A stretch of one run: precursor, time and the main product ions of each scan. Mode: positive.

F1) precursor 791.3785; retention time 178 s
{"ms2": [[187.1412,52],[215.1389,100],[244.0920,34],[262.0999,35],[316.1480,51],[399.1836,26],[413.2010,46],[431.2136,68],[445.1892,32],[477.1953,48],[502.2890,42],[512.2683,36],[530.2809,70],[560.2459,27],[641.3123,27],[773.3741,29],[789.4199,32],[791.3770,70]]}

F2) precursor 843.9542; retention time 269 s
{"ms2": [[101.0789,19],[213.1174,30],[229.1497,32],[245.1108,100],[251.0993,20],[301.1113,20],[331.1619,22],[341.1933,23],[344.2014,18],[360.1917,26],[444.2495,29],[722.4153,23],[785.2343,22],[827.4308,23],[828.4276,24],[838.4972,42],[839.5025,25],[843.9520,26]]}

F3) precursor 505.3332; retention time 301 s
{"ms2": [[116.0711,11],[124.1218,10],[126.0651,10],[136.0772,13],[139.0828,11],[205.0990,14],[207.1196,12],[236.0019,14],[273.0096,12],[326.0833,11],[336.1501,14],[348.6526,13],[382.1990,14],[393.9746,16],[404.0886,12],[425.2462,14],[432.2437,11],[505.3336,100]]}

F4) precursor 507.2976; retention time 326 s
{"ms2": [[85.0609,10],[86.9783,12],[189.8682,11],[199.1077,10],[242.1553,9],[251.1401,11],[263.1702,9],[264.1379,22],[265.1380,10],[266.1502,100],[266.2007,10],[267.1537,18],[323.2200,12],[341.1911,9],[353.0388,10],[359.2362,10],[372.0038,11],[504.2473,11]]}

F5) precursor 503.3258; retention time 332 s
{"ms2": [[48.9547,7],[108.0940,6],[132.0038,6],[149.0116,6],[185.0809,7],[191.0620,7],[207.0083,6],[242.1499,6],[244.1701,100],[245.1736,13],[246.1775,9],[260.1648,69],[261.1641,10],[309.0352,6],[313.2043,7],[346.4000,6],[409.1320,6],[468.1832,7]]}

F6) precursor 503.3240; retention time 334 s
{"ms2": [[83.1140,9],[149.9348,9],[184.0746,9],[184.9750,9],[214.9539,8],[226.1539,10],[244.1678,100],[245.1720,16],[260.1646,70],[261.1669,10],[273.0323,9],[291.0921,9],[299.0002,11],[356.0144,11],[384.0898,8],[388.1992,9],[411.3697,10],[461.8890,11]]}

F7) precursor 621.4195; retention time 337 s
{"ms2": [[149.0187,13],[169.0183,11],[172.9825,14],[219.1481,12],[230.1176,12],[250.1616,13],[274.0058,11],[311.9387,12],[320.1374,11],[322.0039,12],[351.2187,11],[442.0068,15],[471.0518,12],[493.9312,13],[524.8726,14],[534.7561,12],[553.1948,12],[621.4184,100]]}

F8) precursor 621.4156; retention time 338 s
{"ms2": [[131.0027,13],[152.1017,11],[208.8538,11],[247.0612,15],[253.9104,12],[260.1442,14],[286.9958,11],[322.7494,16],[383.0423,13],[442.1022,12],[442.5412,11],[451.1472,12],[452.8589,15],[460.1346,11],[478.9667,14],[517.6237,11],[540.0017,11],[621.4106,100]]}

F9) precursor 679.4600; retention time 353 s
{"ms2": [[130.0650,12],[175.0333,18],[197.9736,13],[200.0658,16],[237.9055,13],[245.1470,15],[304.1792,16],[344.1835,15],[431.4965,14],[469.1384,12],[478.2111,13],[496.9360,12],[500.5097,19],[521.6216,14],[604.8425,15],[609.0413,12],[623.8629,12],[679.4633,100]]}

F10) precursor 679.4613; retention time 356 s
{"ms2": [[102.0968,14],[132.0060,11],[211.1416,13],[262.1653,11],[264.0356,13],[378.9223,11],[415.2339,12],[437.2428,12],[457.0193,10],[489.9147,14],[519.0775,11],[541.0496,11],[550.0154,11],[580.5069,17],[618.8677,11],[623.8677,12],[650.8882,11],[679.4587,100]]}

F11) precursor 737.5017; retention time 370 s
{"ms2": [[121.0647,11],[129.0986,11],[131.0052,11],[139.0383,12],[175.7862,13],[212.1393,11],[251.0712,13],[294.2008,11],[323.3145,12],[360.1491,11],[437.1901,28],[438.2004,16],[440.2325,12],[449.1868,11],[479.1721,11],[608.7859,16],[617.0443,11],[737.5036,100]]}

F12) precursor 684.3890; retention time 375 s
{"ms2": [[134.0096,8],[153.0767,9],[196.9314,6],[243.1339,7],[270.1838,80],[271.1880,28],[272.2002,100],[273.1639,6],[273.2039,18],[275.1849,6],[309.9929,6],[346.9583,7],[413.2604,10],[430.0847,7],[437.1982,6],[584.1425,6],[591.1348,6],[591.8794,7]]}

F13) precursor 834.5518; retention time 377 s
{"ms2": [[292.1660,24],[293.1716,10],[294.1814,100],[295.1860,20],[312.1910,6],[565.3723,8]]}

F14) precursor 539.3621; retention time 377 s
{"ms2": [[270.1850,74],[271.1870,16],[272.2003,100],[273.2025,8]]}

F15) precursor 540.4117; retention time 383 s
{"ms2": [[165.0620,7],[174.8389,6],[244.1274,7],[262.9614,7],[270.1880,12],[271.1866,11],[272.0945,6],[272.1207,7],[272.2017,100],[273.2072,15],[285.1777,6],[302.9431,8],[302.9707,7],[314.8461,7],[323.9623,10],[340.9644,7],[374.6705,9],[404.9531,7]]}

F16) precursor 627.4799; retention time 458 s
{"ms2": [[132.9900,9],[189.1652,11],[226.9557,9],[228.8831,10],[278.8680,8],[288.9194,9],[317.1305,12],[322.8466,10],[323.2647,8],[325.2340,100],[326.2419,13],[388.0670,13],[408.1956,9],[416.9617,11],[431.9468,12],[624.0468,10],[625.2989,9],[625.3884,8]]}

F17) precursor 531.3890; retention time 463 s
{"ms2": [[93.0681,15],[95.0869,15],[101.0592,14],[183.1470,18],[245.0788,14],[260.9023,15],[302.1478,12],[321.1917,12],[350.0430,14],[363.0301,12],[413.1671,13],[414.2872,15],[443.1326,13],[447.3734,14],[448.2442,13],[494.2502,15],[513.2656,13],[531.3852,100]]}

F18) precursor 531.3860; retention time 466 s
{"ms2": [[121.1040,9],[135.8246,10],[175.0327,9],[180.9874,9],[193.0040,10],[207.0682,11],[217.0842,10],[224.0128,10],[229.1657,13],[241.1358,9],[321.1912,11],[321.2303,9],[328.9255,10],[357.1936,12],[365.1916,11],[377.1404,10],[415.9633,11],[531.3853,100]]}

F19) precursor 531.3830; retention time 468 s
{"ms2": [[120.0802,9],[131.0871,10],[162.0465,9],[164.9300,10],[176.1606,15],[187.1091,11],[206.0396,12],[233.1096,13],[245.0908,10],[253.9742,11],[286.1684,10],[296.2293,13],[298.1651,10],[331.0994,11],[352.8897,10],[386.0719,15],[529.3911,9],[531.3853,100]]}

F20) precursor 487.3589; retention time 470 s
{"ms2": [[109.1007,10],[157.0772,7],[197.1325,7],[198.8584,7],[202.1122,6],[218.0371,7],[247.1523,8],[249.9824,7],[309.1502,7],[311.2580,11],[312.1880,6],[317.2027,10],[355.2201,9],[356.1574,8],[362.2875,7],[375.2011,7],[412.1650,8],[487.3599,100]]}

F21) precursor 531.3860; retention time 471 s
{"ms2": [[87.0470,14],[117.0950,12],[118.0672,11],[200.9044,10],[203.0544,13],[206.8995,11],[229.1643,14],[233.1006,12],[272.9374,10],[280.0209,10],[284.0705,10],[293.1855,10],[348.1778,10],[348.9758,13],[403.1742,13],[475.2462,13],[482.3277,11],[531.3835,100]]}

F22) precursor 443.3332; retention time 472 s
{"ms2": [[140.9247,11],[154.0697,15],[185.1268,11],[199.1782,12],[207.1999,10],[215.0651,11],[271.1473,10],[279.1568,17],[285.1942,13],[295.2213,10],[301.2807,11],[324.1945,9],[334.3305,10],[378.3190,13],[399.2349,9],[441.2652,10],[441.3261,9],[443.3339,100]]}

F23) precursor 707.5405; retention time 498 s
{"ms2": [[227.8796,7],[233.0218,11],[233.1129,9],[266.0097,7],[285.2412,9],[319.1105,8],[365.2645,100],[365.3414,7],[366.2647,17],[376.3650,8],[377.2547,9],[450.3210,7],[455.3084,9],[478.1545,8],[569.4767,9],[608.3889,8],[626.1390,8],[705.3943,9]]}

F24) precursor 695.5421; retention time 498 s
{"ms2": [[83.0870,5],[103.0875,4],[170.9961,4],[234.1216,4],[348.9314,4],[353.2646,16],[354.2678,12],[355.2873,5],[365.2650,100],[366.2711,13],[367.2703,4],[551.4898,6]]}

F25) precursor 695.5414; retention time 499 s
{"ms2": [[205.9169,8],[241.1357,7],[294.9274,8],[301.1355,8],[349.1502,8],[350.9802,7],[353.2625,25],[354.3213,7],[365.2650,100],[366.2709,40],[367.2708,12],[368.9926,8],[446.2762,7],[519.2828,10],[551.5182,7],[564.8792,8],[649.3966,8],[692.4627,10]]}

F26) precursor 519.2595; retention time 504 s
{"ms2": [[170.1495,10],[191.0206,8],[251.0443,16],[303.2159,8],[306.1097,8],[318.2656,10],[321.0592,18],[326.0546,11],[363.1701,19],[389.7797,11],[402.2286,9],[419.2253,11],[471.2867,11],[503.2928,14],[504.3279,14],[515.4196,11],[517.3230,11],[519.2578,100]]}

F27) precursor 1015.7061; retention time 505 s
{"ms2": [[181.9461,8],[226.9651,8],[279.3127,10],[358.7846,9],[359.2516,14],[360.8472,8],[511.1501,8],[519.2947,10],[577.3642,9],[629.2115,8],[648.9510,9],[684.6448,8],[685.4316,100],[686.4325,68],[686.9927,10],[687.4429,11],[689.0420,8],[690.0756,7]]}

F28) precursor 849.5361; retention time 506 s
{"ms2": [[353.2650,9],[359.2516,6],[361.9280,5],[378.3256,4],[446.9102,4],[479.2589,7],[519.2570,100],[519.3259,9],[520.2637,23],[521.2729,10],[521.3289,4],[521.3716,4]]}

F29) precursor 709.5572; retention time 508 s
{"ms2": [[115.0732,8],[163.0325,8],[246.9336,7],[303.0049,9],[321.1485,8],[353.2657,100],[354.2701,28],[378.3331,22],[379.2822,78],[379.3421,16],[379.9485,7],[380.2827,14],[442.1533,11],[495.2694,15],[537.4997,8],[546.6035,7],[596.4301,9],[663.4523,8]]}

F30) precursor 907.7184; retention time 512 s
{"ms2": [[85.0755,11],[107.9677,12],[242.2852,20],[247.8838,11],[353.2690,15],[354.2612,11],[377.6768,11],[379.2701,16],[379.2953,11],[407.2955,11],[439.9900,10],[453.1384,11],[465.3508,100],[466.3577,29],[501.3364,11],[519.2531,12],[553.1146,12],[818.3531,10]]}

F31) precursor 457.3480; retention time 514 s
{"ms2": [[128.9471,14],[141.1226,11],[176.0601,25],[199.1357,15],[245.0468,10],[295.2309,13],[313.2773,10],[319.2590,11],[320.9626,10],[333.1930,11],[343.9319,13],[349.2798,11],[364.2154,11],[375.4546,15],[409.1429,11],[455.2183,14],[455.3329,10],[457.3495,100]]}

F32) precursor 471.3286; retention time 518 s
{"ms2": [[55.9077,8],[158.9664,9],[191.1855,11],[210.1461,10],[249.8944,8],[257.9561,8],[272.8323,9],[302.1368,8],[307.1166,9],[311.2984,8],[345.1353,8],[363.2339,8],[385.1779,8],[412.3627,11],[427.3109,10],[455.3208,9],[467.3056,9],[471.3254,100]]}

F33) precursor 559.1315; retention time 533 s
{"ms2": [[80.9500,10],[117.0907,7],[149.0139,7],[164.0009,8],[176.9108,6],[262.1750,9],[302.8457,8],[329.1707,7],[338.1725,8],[357.3439,7],[358.0583,8],[363.1014,9],[376.0140,6],[459.3341,8],[486.3001,11],[487.0851,6],[556.2897,6],[559.1293,100]]}

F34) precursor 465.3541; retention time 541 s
{"ms2": [[142.1875,6],[153.0300,8],[178.9073,11],[190.0437,6],[218.9568,9],[250.1427,8],[268.1732,10],[289.3450,6],[353.2238,8],[368.4507,11],[411.3138,5],[422.2263,11],[425.3365,6],[433.3398,9],[453.1685,7],[462.3596,7],[463.3394,11],[465.3540,100]]}

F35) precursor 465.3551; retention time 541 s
{"ms2": [[117.0177,7],[192.1353,5],[205.8146,5],[207.9247,6],[242.9485,5],[246.0133,6],[337.2341,6],[338.7984,8],[351.8566,6],[353.2259,13],[354.2486,7],[358.8304,6],[389.1606,7],[423.3021,5],[438.2541,7],[445.3448,6],[463.3056,6],[465.3536,100]]}

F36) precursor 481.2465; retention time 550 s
{"ms2": [[159.0768,12],[177.0880,11],[177.9117,14],[182.9155,13],[190.9932,10],[217.1164,9],[226.1393,11],[302.6729,8],[347.2920,13],[364.8537,11],[371.1613,9],[425.2343,10],[426.1818,9],[433.3276,9],[445.3988,13],[446.7549,9],[479.2592,9],[481.2442,100]]}

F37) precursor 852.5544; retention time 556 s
{"ms2": [[226.9616,14],[238.2299,13],[256.9093,12],[280.2574,14],[284.8310,13],[286.0770,14],[295.1624,12],[349.8334,12],[381.2917,25],[446.7061,13],[494.7301,12],[547.0064,12],[549.4846,100],[549.5561,12],[550.4948,33],[551.4896,17],[807.9919,22],[852.5502,12]]}

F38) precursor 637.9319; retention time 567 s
{"ms2": [[87.0431,74],[117.0917,51],[145.0882,47],[172.1287,45],[175.1622,46],[179.9780,50],[200.1207,100],[203.1266,91],[233.1644,51],[242.8429,53],[254.8526,54],[258.1670,47],[271.1473,47],[349.2620,50],[409.7794,45],[475.3634,44],[577.0397,60],[635.3701,59]]}

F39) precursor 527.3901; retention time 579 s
{"ms2": [[121.0997,7],[184.8876,10],[255.1542,8],[255.2272,7],[270.2903,7],[305.3209,10],[329.2430,12],[388.3174,10],[394.3065,7],[403.1544,9],[403.2023,9],[404.0211,9],[473.2939,9],[489.2858,9],[496.0456,11],[524.5814,7],[524.8430,12],[527.3895,100]]}

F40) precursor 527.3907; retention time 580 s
{"ms2": [[157.0854,12],[184.8904,11],[185.8927,12],[216.1363,12],[239.0352,10],[241.2779,9],[255.1098,12],[255.9709,10],[284.8116,11],[382.3354,12],[401.3802,10],[446.9819,12],[479.8905,11],[483.0005,11],[525.0278,11],[525.2328,11],[525.4001,21],[527.3905,100]]}

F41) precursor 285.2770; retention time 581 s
{"ms2": [[133.0997,17],[135.1140,15],[146.0613,17],[159.0614,14],[174.0521,15],[175.0625,100],[177.0744,14],[182.8935,18],[186.0546,72],[187.0571,15],[188.0692,54],[189.0731,15],[200.1046,18],[202.0834,19],[203.0965,14],[204.1148,14],[246.1371,15],[256.1421,14]]}

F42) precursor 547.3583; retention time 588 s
{"ms2": [[155.1174,10],[157.0835,87],[157.1069,14],[158.0846,11],[171.0633,11],[176.0613,12],[184.8884,10],[217.1688,8],[283.2498,12],[301.1393,20],[316.7633,10],[332.1343,10],[365.2329,9],[381.2625,17],[389.3398,9],[413.2673,100],[414.2643,9],[499.3752,10]]}

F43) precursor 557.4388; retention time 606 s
{"ms2": [[128.1451,11],[128.9520,11],[135.0013,10],[154.0649,11],[165.0874,10],[176.0633,11],[179.0699,10],[203.1425,9],[246.8839,10],[251.0651,10],[282.8392,14],[310.1510,10],[528.4180,11],[536.3670,10],[536.7170,10],[549.5872,10],[554.4961,12],[557.4345,100]]}

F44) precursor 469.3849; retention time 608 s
{"ms2": [[90.9761,3],[111.1221,3],[130.1081,3],[134.0927,3],[285.3017,2],[296.3325,2],[297.2744,2],[303.2993,2],[308.2004,3],[366.8387,2],[393.0247,2],[427.2959,2],[429.3190,3],[447.9408,3],[463.1940,3],[466.3611,4],[467.0955,2],[469.3847,100]]}

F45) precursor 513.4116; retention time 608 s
{"ms2": [[163.1116,4],[186.8837,4],[229.2290,9],[233.9240,6],[242.8533,6],[252.1781,5],[256.2669,5],[273.7593,5],[285.8157,4],[289.0883,4],[398.1886,5],[398.3394,5],[408.8424,5],[421.2184,4],[469.3199,5],[469.3624,5],[478.0503,5],[513.4122,100]]}

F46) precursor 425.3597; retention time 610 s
{"ms2": [[127.0381,4],[132.9832,3],[133.0153,5],[136.1192,4],[174.0092,3],[175.0307,4],[184.8870,8],[208.1196,4],[213.7698,3],[224.1351,5],[238.0313,4],[255.8693,4],[255.9743,4],[275.1228,3],[323.0074,4],[369.2491,3],[422.7295,2],[425.3599,100]]}

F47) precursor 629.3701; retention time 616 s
{"ms2": [[120.9904,21],[134.0167,11],[139.1087,13],[157.0773,13],[158.9615,23],[162.0467,12],[176.0667,14],[200.0096,12],[242.8399,15],[272.0287,11],[284.8150,13],[340.8870,13],[342.7724,13],[385.0301,12],[453.3297,12],[573.3450,12],[603.4370,14],[629.3741,100]]}

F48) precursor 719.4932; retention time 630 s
{"ms2": [[129.0768,18],[132.1043,18],[137.1322,18],[157.1208,20],[162.8980,17],[191.9120,19],[210.0454,20],[217.9228,19],[233.1736,18],[237.1120,23],[352.1547,20],[389.7840,18],[409.2806,19],[440.8251,18],[575.5063,64],[576.5037,85],[717.5500,23],[719.4910,100]]}

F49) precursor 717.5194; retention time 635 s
{"ms2": [[97.0978,18],[135.1121,13],[165.9390,13],[206.1340,16],[216.9194,24],[264.7112,13],[311.0022,13],[311.2664,13],[340.2953,15],[356.0526,14],[422.8846,14],[575.4998,100],[575.5843,16],[576.5032,29],[577.5061,34],[578.5266,13],[580.3683,14],[713.4917,18]]}

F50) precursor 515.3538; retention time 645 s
{"ms2": [[70.0606,13],[80.9481,14],[119.0802,12],[151.0079,13],[162.9029,12],[177.0720,13],[197.8951,16],[240.2690,14],[242.8510,22],[265.9478,16],[267.0869,14],[274.1834,12],[459.9773,14],[477.0027,13],[506.8577,14],[513.3766,15],[513.4227,21],[515.3523,100]]}

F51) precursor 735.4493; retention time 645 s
{"ms2": [[131.0324,46],[158.9613,54],[164.0085,100],[213.0144,49],[226.9518,76],[264.2097,43],[282.8186,46],[300.7871,54],[354.8490,44],[371.9426,47],[406.3294,45],[410.7936,43],[467.3999,44],[575.4875,71],[576.5258,69],[598.4800,61],[641.1602,47],[733.9163,50]]}

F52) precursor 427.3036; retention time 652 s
{"ms2": [[90.9775,32],[104.8674,16],[139.1158,16],[175.0387,17],[184.8899,15],[202.9669,13],[203.1255,13],[242.8541,14],[244.8484,13],[281.1501,12],[350.1545,15],[371.1634,16],[381.2636,16],[386.1858,12],[389.2781,14],[424.4726,13],[425.3651,19],[427.3029,100]]}

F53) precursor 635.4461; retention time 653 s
{"ms2": [[148.9822,16],[158.9612,16],[174.0455,18],[176.0652,46],[216.9200,16],[226.9469,23],[253.0466,20],[380.9290,17],[430.9854,16],[434.1220,19],[487.4137,16],[521.3043,33],[522.2158,21],[523.3411,23],[524.3269,17],[525.4189,17],[633.4381,68],[635.4467,100]]}

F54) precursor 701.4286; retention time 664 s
{"ms2": [[125.0937,21],[162.0995,20],[176.0602,24],[200.1189,18],[203.1222,25],[298.0161,19],[315.1769,18],[417.2491,26],[496.9263,18],[509.0439,17],[553.3859,18],[568.8783,19],[642.0060,18],[675.9438,19],[698.4218,21],[698.4585,21],[698.9515,18],[701.4325,100]]}

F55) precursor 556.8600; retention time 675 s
{"ms2": [[87.0433,56],[160.9527,52],[185.8848,50],[216.9188,53],[218.9229,100],[226.9523,73],[287.1614,50],[287.9974,55],[294.9890,53],[314.1793,58],[400.2299,51],[417.2577,53],[481.2238,54],[539.1508,57],[551.3915,56],[553.3211,53],[554.3572,87],[554.8674,100]]}

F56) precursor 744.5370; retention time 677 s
{"ms2": [[87.0414,9],[159.0040,11],[205.0820,9],[216.9185,20],[226.9530,10],[266.1879,9],[290.1401,9],[308.1453,10],[310.1400,9],[345.3089,9],[394.2391,10],[442.2659,9],[474.9384,9],[684.5076,10],[687.4987,10],[726.5517,9],[742.5254,15],[744.5372,100]]}

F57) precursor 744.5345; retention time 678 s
{"ms2": [[132.1017,7],[176.0686,8],[200.9587,8],[233.8414,7],[262.1499,7],[270.1133,8],[280.1501,11],[305.1973,7],[308.1487,19],[328.1935,8],[351.7325,8],[496.8285,9],[611.4659,7],[632.4174,8],[684.5084,13],[685.5209,8],[742.5200,10],[744.5361,100]]}

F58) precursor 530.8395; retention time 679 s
{"ms2": [[90.9760,38],[158.0152,13],[158.9632,50],[174.8594,12],[177.1194,15],[226.9487,100],[255.9450,15],[274.1371,12],[293.9787,13],[329.2433,13],[362.9380,12],[365.8561,12],[371.3252,13],[381.8061,12],[394.2544,16],[396.9945,14],[461.0305,12],[467.1975,14]]}

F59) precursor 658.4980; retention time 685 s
{"ms2": [[216.9220,21],[218.9211,16],[226.9498,32],[285.9762,11],[320.8592,12],[322.1174,11],[388.2420,12],[414.2031,11],[423.8856,12],[432.2455,13],[434.2415,16],[477.3059,11],[489.3197,11],[544.3580,20],[546.3794,14],[547.3661,22],[656.4831,67],[658.5004,100]]}

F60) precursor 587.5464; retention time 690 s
{"ms2": [[90.9777,5],[121.0228,6],[134.0186,5],[163.0041,7],[176.0713,13],[216.9219,11],[226.9505,7],[242.8483,6],[245.1586,8],[280.9990,6],[283.1859,6],[319.0065,6],[340.7830,5],[382.1631,6],[450.2183,6],[459.3111,6],[460.3047,7],[587.5447,100]]}

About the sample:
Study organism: Homo sapiens
Instrument: maXis
Preparation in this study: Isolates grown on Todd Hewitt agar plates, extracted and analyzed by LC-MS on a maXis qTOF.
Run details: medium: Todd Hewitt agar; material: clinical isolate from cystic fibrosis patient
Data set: CF Strains Todd Hewitt Agar
MassIVE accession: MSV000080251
